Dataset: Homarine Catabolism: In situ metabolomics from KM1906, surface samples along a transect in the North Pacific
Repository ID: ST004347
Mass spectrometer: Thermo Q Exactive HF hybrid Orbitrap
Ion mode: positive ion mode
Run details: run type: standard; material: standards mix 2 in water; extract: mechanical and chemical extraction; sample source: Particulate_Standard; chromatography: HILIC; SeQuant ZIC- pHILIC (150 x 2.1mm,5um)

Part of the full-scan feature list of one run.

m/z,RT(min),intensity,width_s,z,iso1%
96.056,14.32,6.1e4,15,-,-
159.022,14.32,4.7e4,12,-,-
137.057,14.32,4.5e4,15,-,-
84.056,14.32,3.8e4,9,-,-
159.065,14.32,3.1e4,16,-,-
254.999,14.32,2.9e4,5,-,-
85.051,14.33,5.2e4,10,-,-
110.072,14.33,4.0e4,28,-,-
411.989,14.33,3.9e4,41,-,-
243.016,14.33,3.1e4,21,-,-
213.077,14.33,2.8e4,14,-,-
164.136,14.33,2.8e4,27,-,-
86.097,14.35,3.5e4,14,-,-
234.134,14.35,3.1e4,11,-,-
536.166,14.35,3.0e4,8,-,-
172.116,14.36,2.9e4,7,-,-
81.521,14.36,2.8e4,14,-,-
96.045,14.38,6.9e4,41,-,-
146.118,14.38,3.4e4,9,-,-
91.030,14.39,5.4e4,34,-,-
120.056,14.39,4.2e4,28,-,-
240.142,14.39,3.5e4,14,-,-
73.040,14.39,2.9e4,7,-,-
70.041,14.39,2.8e4,11,-,-
302.998,14.39,2.8e4,8,-,-
77.039,14.41,5.4e4,34,-,-
290.269,14.41,4.1e4,29,-,-
97.051,14.41,3.9e4,9,-,-
198.185,14.41,3.9e4,23,-,-
84.045,14.41,3.2e4,23,-,-
97.040,14.44,7.2e4,27,-,-
142.996,14.44,2.9e4,15,-,-
199.054,14.44,2.8e4,19,-,-
125.071,14.47,1.1e5,171,-,-
114.956,14.47,1.1e5,76,-,-
359.139,14.47,7.4e4,10,-,-
273.003,14.47,7.4e4,18,-,-
397.972,14.47,3.6e4,39,-,-
439.995,14.47,3.3e4,17,-,-
102.055,14.47,2.7e4,14,-,-
